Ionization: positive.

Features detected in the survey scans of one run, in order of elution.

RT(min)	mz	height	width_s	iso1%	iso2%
6.28	472.213	1.3e4	3	-	-
6.28	907.573	1.1e4	2	43	-
6.28	436.495	9.9e3	2	-	-
6.28	484.250	8.2e3	2	65	-
6.28	393.239	7.5e3	3	22	-
6.28	929.544	6.2e3	2	59	-
6.28	238.636	5.8e3	2	-	-
6.29	486.295	3.3e4	3	66	-
6.29	513.261	2.8e4	2	40	-
6.29	259.147	1.5e4	3	-	-
6.29	450.356	1.4e4	3	30	-
6.29	739.902	1.1e4	2	85	-
6.29	505.274	1.1e4	2	51	-
6.29	731.910	4.8e3	1	64	-
6.29	993.118	1.3e4	2	40	-
6.29	971.589	1.3e4	2	63	31
6.29	463.764	1.0e4	2	41	-
6.29	494.517	9.4e3	2	-	-
6.29	540.317	7.3e3	4	45	-
6.29	988.069	6.1e3	2	-	-
6.29	506.277	5.7e3	2	-	-
6.29	792.932	5.5e3	3	49	-
6.29	342.512	4.7e3	2	67	-
6.29	464.776	4.1e3	2	-	-
6.30	752.940	1.3e4	2	84	-
6.30	472.766	1.2e4	2	-	-
6.30	760.924	7.4e3	2	68	-
6.30	990.121	6.8e3	2	-	-
6.30	647.432	6.7e3	4	-	-
6.30	136.931	5.5e3	5	-	-
6.30	343.194	4.1e3	3	-	-
6.31	503.281	1.8e4	3	-	-
6.31	482.736	1.4e4	4	43	-
6.31	685.391	7.3e3	3	-	-
6.31	270.144	6.7e3	3	-	-
6.31	981.627	5.4e3	2	121	-
6.31	837.836	4.9e3	2	129	-
6.31	681.424	4.8e3	2	130	-
6.31	259.658	3.3e4	3	-	-
6.31	500.853	3.0e4	2	-	-
6.31	502.104	2.9e4	3	-	-
6.31	564.314	2.3e4	4	33	-
6.31	522.796	1.5e4	2	30	109
6.31	351.202	1.5e4	3	67	-
6.31	599.690	1.4e4	2	-	-
6.31	992.239	1.3e4	1	-	-
6.31	297.147	1.3e4	4	32	-
6.31	268.318	9.6e3	3	-	-
6.31	159.947	8.4e3	4	-	-
6.31	730.401	8.1e3	3	67	-
6.31	291.617	8.0e3	4	32	-
6.31	992.099	7.7e3	1	-	-
6.31	336.220	7.3e3	3	-	-
6.31	298.147	7.0e3	3	-	-
6.31	507.554	6.9e3	2	-	-
6.31	140.544	6.8e3	4	-	-
6.31	275.634	6.3e3	4	-	-
6.31	314.028	6.1e3	4	-	-
6.31	296.056	5.9e3	4	-	-
6.32	500.677	3.5e4	2	-	-
6.32	269.647	2.7e4	3	-	-
6.32	289.177	2.6e4	3	35	-
6.32	499.471	2.3e4	2	-	-
6.32	525.297	2.2e4	3	39	-
6.32	258.643	2.1e4	3	-	-
6.32	499.581	2.1e4	3	-	-
6.32	177.957	2.0e4	5	-	-
6.32	269.160	1.7e4	2	-	-
6.32	763.262	1.6e4	2	99	-
6.32	374.189	1.5e4	4	37	-
6.32	521.637	1.4e4	3	69	-
6.32	771.965	1.4e4	2	82	-
6.32	534.789	1.2e4	3	30	15
6.32	485.779	1.2e4	3	-	-
6.32	342.335	1.1e4	3	23	-
6.32	516.047	1.1e4	2	-	-
6.32	351.532	1.1e4	3	62	-
6.32	444.365	1.0e4	3	30	-
6.32	500.982	8.6e3	2	-	-
6.32	926.512	8.5e3	3	45	-
6.32	603.410	8.0e3	4	-	-
6.32	641.363	7.1e3	3	-	-
6.32	148.532	6.8e3	4	-	-
6.32	478.551	6.8e3	2	-	-
6.32	268.824	5.4e3	3	-	-
6.32	774.453	5.3e3	3	51	-
6.32	773.464	5.3e3	2	-	-
6.32	516.648	5.1e3	3	71	-
6.32	143.952	4.8e3	2	-	-
6.32	200.973	4.6e3	4	-	-
6.32	595.264	8.2e3	3	35	-
6.32	997.674	8.1e3	3	48	-
6.32	543.274	8.1e3	3	58	-
6.32	773.964	8.1e3	2	-	-
6.32	796.972	7.4e3	3	-	-
6.32	290.176	5.1e3	4	-	-
6.32	564.769	5.1e3	4	-	-
6.32	362.518	4.2e3	3	-	-
6.33	765.976	3.4e4	3	92	-
6.33	502.286	2.1e4	4	-	-
6.33	797.473	1.5e4	4	78	-
6.33	557.796	1.4e4	4	44	-
6.33	565.783	1.3e4	3	18	-
6.33	277.665	1.1e4	3	31	-
6.33	805.462	1.0e4	3	85	-
6.33	557.288	7.9e3	4	-	-
6.33	788.981	7.6e3	3	101	-
6.33	518.732	2.0e4	4	-	-
6.33	775.982	1.6e4	3	82	-
6.33	602.272	7.8e3	5	-	-
6.33	553.793	7.1e3	3	51	-
6.33	566.299	6.7e3	3	-	-
6.33	586.304	6.3e3	6	31	-
6.33	299.172	5.2e3	3	-	-
6.33	783.954	4.6e3	3	79	-
6.33	326.109	4.3e3	4	-	-
6.34	301.634	1.6e4	6	41	-
6.34	559.383	1.3e4	4	-	-
6.34	318.615	9.3e3	4	-	-
6.34	240.099	1.1e4	5	-	-
6.34	529.319	6.9e3	2	-	-
6.34	779.488	5.8e3	2	59	-
6.34	604.434	5.4e3	5	-	-
6.34	299.168	4.8e3	5	-	-
6.34	665.259	4.5e3	4	34	-
6.34	317.612	4.1e3	5	-	-
6.35	522.589	3.0e4	2	-	-
6.35	603.295	2.1e4	2	17	-
6.35	570.349	1.4e4	4	-	-
6.35	318.118	9.0e3	5	36	-
6.35	424.339	7.1e3	3	29	-
6.35	576.655	5.9e3	2	-	-
6.35	321.208	5.2e3	3	-	-
6.35	618.247	4.7e3	5	-	-
6.35	664.244	4.3e3	5	-	-
6.35	619.259	4.3e3	3	42	-
6.35	606.308	1.5e4	3	25	-
6.35	272.666	1.1e4	3	37	-
6.35	322.631	8.3e3	3	-	-
6.35	623.297	4.4e3	3	30	-
6.35	504.344	4.3e3	3	-	-
6.36	560.411	1.2e4	3	28	-
6.36	555.292	1.0e4	5	20	-
6.36	532.619	9.9e3	2	-	-
6.36	553.311	7.9e3	3	-	-
6.36	365.134	7.2e3	4	26	-
6.36	435.308	6.4e3	4	58	-
6.36	471.330	3.0e4	3	-	-
6.36	399.250	2.5e4	3	-	-
6.36	422.324	1.3e4	3	23	-
6.36	611.248	7.5e3	5	-	-
6.36	306.129	7.0e3	6	-	-
6.37	332.332	2.4e4	3	21	-
6.37	516.387	1.9e4	3	27	-
6.37	488.583	7.9e3	2	-	-
6.37	509.285	7.5e3	3	-	-
6.37	472.361	3.0e4	3	-	-
6.37	612.348	7.0e3	4	31	-
6.37	465.259	6.5e3	3	-	-
6.37	437.199	4.9e3	4	-	-
6.38	383.278	2.8e4	3	-	-
6.38	97.992	2.5e4	7	-	-
6.38	271.154	1.0e4	3	-	-
6.38	255.945	7.2e3	6	-	-
6.38	356.279	6.4e3	4	-	-
6.38	315.179	5.5e3	3	-	-
6.38	255.144	4.3e3	3	-	-
6.38	428.334	2.6e4	4	23	-
6.38	214.918	2.4e4	5	-	-
6.38	81.521	2.0e4	7	-	-
6.38	384.306	1.1e4	4	21	-
6.38	184.002	7.6e3	2	-	-
6.38	156.041	6.7e3	8	18	-
6.38	272.933	4.4e3	4	-	-
6.38	82.014	4.4e3	4	-	-
6.39	142.977	2.0e4	6	-	-
6.39	317.208	1.8e4	3	-	-
6.39	337.273	1.2e4	4	25	-
6.39	143.996	1.2e4	5	-	-
6.39	123.040	9.0e3	8	-	-
6.39	167.013	9.0e3	6	-	-
6.39	531.265	7.4e3	3	-	-
6.39	510.352	4.8e3	3	-	-
6.39	158.961	4.3e3	7	-	-
6.39	84.960	2.0e4	6	-	-
6.39	473.266	1.3e4	4	-	-
6.39	110.008	1.1e4	6	-	-
6.39	547.232	8.6e3	4	-	-
6.39	112.978	7.9e3	7	-	-
6.39	128.019	5.3e3	6	-	-
6.39	327.246	4.8e3	5	-	-
6.39	185.114	4.5e3	5	-	-
6.40	303.231	1.6e4	3	22	-
6.40	507.296	9.8e3	3	42	-
6.40	626.379	7.2e3	4	31	-
6.40	134.117	4.1e3	6	-	-
6.40	301.076	4.1e3	6	-	-
6.42	279.096	1.1e4	3	-	-
6.42	268.636	8.4e3	1	-	-
6.42	594.352	6.0e3	2	-	-
6.42	564.259	4.1e3	3	-	-
6.42	301.609	1.1e4	4	34	-
6.42	572.370	9.1e3	3	29	-
6.42	586.238	6.5e3	3	-	-
6.42	287.608	5.8e3	4	-	-
6.42	587.160	4.5e3	3	-	-
6.43	581.249	7.9e3	3	-	-
6.43	470.384	7.4e3	3	-	-
6.43	568.334	5.4e3	3	32	-
6.43	629.313	2.1e4	3	27	-
6.43	278.607	1.2e4	3	-	-
6.43	284.330	1.0e4	2	-	-
6.43	305.247	7.0e3	3	22	-
6.43	366.173	4.9e3	4	36	-
6.43	527.243	4.5e3	3	37	-
6.44	518.757	1.6e4	3	-	-
6.44	510.270	9.8e3	3	68	-
6.44	544.757	8.8e3	3	-	-
6.44	252.646	7.2e3	3	26	-
6.44	538.225	6.1e3	3	-	-
6.44	475.431	6.0e3	2	-	-
6.44	261.630	4.9e3	3	-	-
6.44	251.645	3.5e4	5	39	-
6.44	459.245	3.4e4	4	-	-
6.44	457.203	2.8e4	3	-	-
6.44	498.231	2.6e4	4	-	-
6.44	959.602	2.2e4	3	39	-
6.44	481.930	1.7e4	3	-	-
6.44	536.227	1.4e4	4	-	-
6.44	757.909	1.1e4	3	-	-
6.44	502.518	1.1e4	2	-	-
6.44	462.518	1.0e4	2	-	-
6.44	491.796	1.0e4	2	-	-
6.44	778.929	1.0e4	3	85	-
6.44	528.363	9.9e3	6	-	-
6.44	981.578	9.9e3	2	57	-
6.44	252.643	6.8e3	3	27	-
6.44	321.209	4.4e3	6	-	-
6.45	308.294	2.9e4	3	22	-
6.45	539.279	1.5e4	3	56	-
6.45	531.288	7.9e3	3	46	-
6.45	529.292	5.8e3	3	52	-
6.45	265.253	4.7e3	4	-	-
6.45	936.499	4.7e3	2	43	-
6.45	422.302	2.8e4	3	22	-
6.45	512.316	2.0e4	3	72	-
6.45	440.524	1.3e4	2	-	-
6.45	397.272	1.0e4	3	19	-
6.45	419.252	9.9e3	4	-	-
6.45	489.776	5.8e3	4	65	-
6.45	282.164	5.7e3	3	-	-
6.45	508.753	5.1e3	2	-	-
6.45	498.781	4.9e3	4	-	-
6.46	239.636	3.3e4	4	-	-
6.46	435.220	1.7e4	3	20	-
6.46	486.267	1.1e4	6	-	-
6.46	758.919	5.4e3	3	-	-
6.46	426.566	1.7e4	3	-	-
6.46	497.251	1.6e4	3	48	-
6.46	470.287	1.1e4	3	66	-
6.46	290.640	7.0e3	5	-	-
6.46	372.347	5.1e3	3	-	-
6.46	624.303	4.1e3	8	-	-
6.47	917.598	9.3e3	3	51	47
6.47	271.653	6.6e3	3	38	-
6.47	323.136	6.3e3	7	-	-
6.47	770.955	5.9e3	4	102	-
6.47	280.959	5.6e3	3	-	-
6.47	939.562	5.5e3	3	59	-
6.47	805.003	4.3e3	3	84	-
6.47	625.454	2.7e4	3	28	-
6.47	524.157	2.4e4	2	-	-
6.47	184.074	1.8e4	4	-	-
6.47	273.667	1.1e4	5	25	-
6.47	526.887	1.1e4	2	-	-
6.47	533.842	1.1e4	3	20	-
6.47	802.000	1.0e4	3	88	-
6.47	737.414	8.1e3	2	37	-
6.47	552.318	7.1e3	4	61	-
6.47	550.315	5.5e3	3	53	-
6.47	288.638	5.1e3	1	-	-
6.47	715.894	4.5e3	3	71	-
6.47	159.947	4.3e3	6	-	-
6.48	439.794	3.1e4	3	-	-
6.48	913.529	2.5e4	2	44	24
6.48	420.287	2.4e4	3	22	-
6.48	284.296	2.4e4	4	20	-
6.48	998.584	2.0e4	2	-	-
6.48	289.658	1.9e4	4	-	-
6.48	717.941	1.5e4	2	81	-
6.48	364.262	1.4e4	3	18	-
6.48	508.287	1.1e4	2	-	-
6.48	518.777	1.0e4	3	-	-
6.48	282.652	9.2e3	5	-	-
6.48	521.828	8.7e3	3	-	-
6.48	494.217	8.6e3	2	-	-
6.48	479.798	8.5e3	3	-	-
6.48	373.869	7.4e3	3	61	-
6.48	477.778	7.3e3	3	-	-
6.48	509.287	6.5e3	3	-	-
6.48	395.252	6.3e3	3	-	-
6.48	870.489	5.6e3	2	48	24
6.48	759.968	5.5e3	2	-	-
6.48	728.928	5.3e3	3	85	-
6.48	510.786	4.7e3	3	79	-
6.48	482.587	3.1e4	2	-	-
6.48	456.219	2.5e4	4	-	-
6.48	491.308	2.2e4	3	71	-
6.48	417.236	1.9e4	3	21	-
6.48	439.896	1.8e4	3	-	-
6.48	322.631	1.8e4	7	-	-
6.48	474.228	1.7e4	4	-	-
6.48	623.295	1.3e4	9	29	-
6.48	718.439	1.1e4	2	-	-
6.48	875.584	8.7e3	2	-	-
6.48	590.328	8.4e3	5	-	-
6.48	476.745	7.1e3	2	-	-
6.48	449.783	5.3e3	3	48	-
6.48	897.552	5.1e3	2	-	-
6.48	836.498	4.2e3	4	87	-
6.48	460.500	4.2e3	2	-	-
6.49	230.638	9.9e3	4	38	-
6.49	247.630	7.8e3	4	-	-
6.49	451.211	7.1e3	4	-	-
6.49	331.624	4.1e3	9	-	-
6.49	506.282	1.5e4	5	48	-
6.49	257.598	9.0e3	4	-	-
6.49	314.642	7.2e3	6	-	-
6.49	539.238	6.8e3	3	-	-
6.49	566.313	6.1e3	3	-	-
6.49	471.327	5.9e3	14	-	-
6.49	331.126	5.0e3	10	-	-
6.50	644.261	5.6e3	7	-	-
6.50	645.277	4.1e3	7	43	-
6.50	530.322	2.0e4	3	27	-
6.50	564.298	7.0e3	4	-	-
6.51	198.940	1.4e4	2	-	-
6.51	101.949	9.0e3	2	-	-
6.51	231.907	7.9e3	1	-	-
6.51	151.035	7.2e3	11	-	-
6.52	625.390	7.1e3	32	-	-
6.52	665.462	6.9e3	16	-	-
6.52	327.289	5.6e3	4	-	-
6.52	445.336	4.7e3	27	-	-
6.52	468.308	2.0e4	5	22	-
6.52	305.663	1.6e4	3	34	-
6.52	548.372	1.5e4	3	29	-
6.52	562.246	1.1e4	6	25	-
6.52	533.386	9.3e3	10	21	-
6.52	570.352	7.3e3	2	-	-
6.53	518.257	3.1e4	3	21	-
6.53	300.992	9.3e3	4	20	14
6.53	363.318	6.9e3	3	-	-
6.53	400.304	4.7e3	20	32	-
6.53	472.363	4.4e3	4	-	-
6.53	414.357	8.1e3	4	-	-
6.54	274.656	1.5e4	5	-	-
6.54	341.286	1.2e4	3	21	-
6.54	323.274	5.7e3	3	-	-
6.55	82.015	4.2e3	32	-	-
6.55	406.274	2.4e4	3	20	-
6.55	383.406	1.0e4	2	-	-
6.55	399.176	8.9e3	3	24	13
6.55	289.658	8.0e3	4	28	-
6.55	281.662	6.7e3	2	-	-
6.56	301.141	6.0e3	5	-	-
6.56	563.297	4.5e3	6	-	-
6.56	411.093	1.2e4	3	36	22
6.56	581.307	1.2e4	4	29	-
6.56	621.296	9.3e3	6	28	-
6.56	637.265	8.9e3	7	26	-
6.57	427.304	5.7e3	10	-	-
6.57	574.312	1.3e4	4	26	-
6.57	319.136	6.8e3	6	36	-
6.57	669.413	4.3e3	11	-	-
6.58	452.373	1.1e4	4	27	-
6.58	428.334	4.4e3	8	-	-
6.58	326.378	4.3e3	3	-	-
6.59	252.640	1.5e4	3	27	-
6.59	504.275	7.1e3	3	-	-
6.59	448.319	5.5e3	4	-	-
6.60	461.233	1.1e4	4	-	-
6.60	512.306	9.0e3	3	63	-
6.60	546.339	7.2e3	3	-	-
6.61	292.300	2.2e4	4	21	-
6.61	483.286	2.9e4	3	56	-
6.61	464.814	2.5e4	3	34	-
6.61	243.647	1.7e4	4	25	-
6.61	482.233	1.7e4	4	-	-
6.61	565.255	9.9e3	4	25	-
6.61	310.309	8.8e3	4	20	-
6.61	446.302	7.7e3	4	22	-
6.61	570.244	6.1e3	3	-	-
6.61	518.319	5.7e3	3	-	-
6.62	443.247	1.4e4	4	-	-
6.62	441.209	1.0e4	4	22	-
6.62	520.232	9.0e3	4	51	57
6.62	965.557	7.0e3	3	47	30
6.62	244.146	6.3e3	4	-	-
6.62	502.762	5.2e3	3	32	-
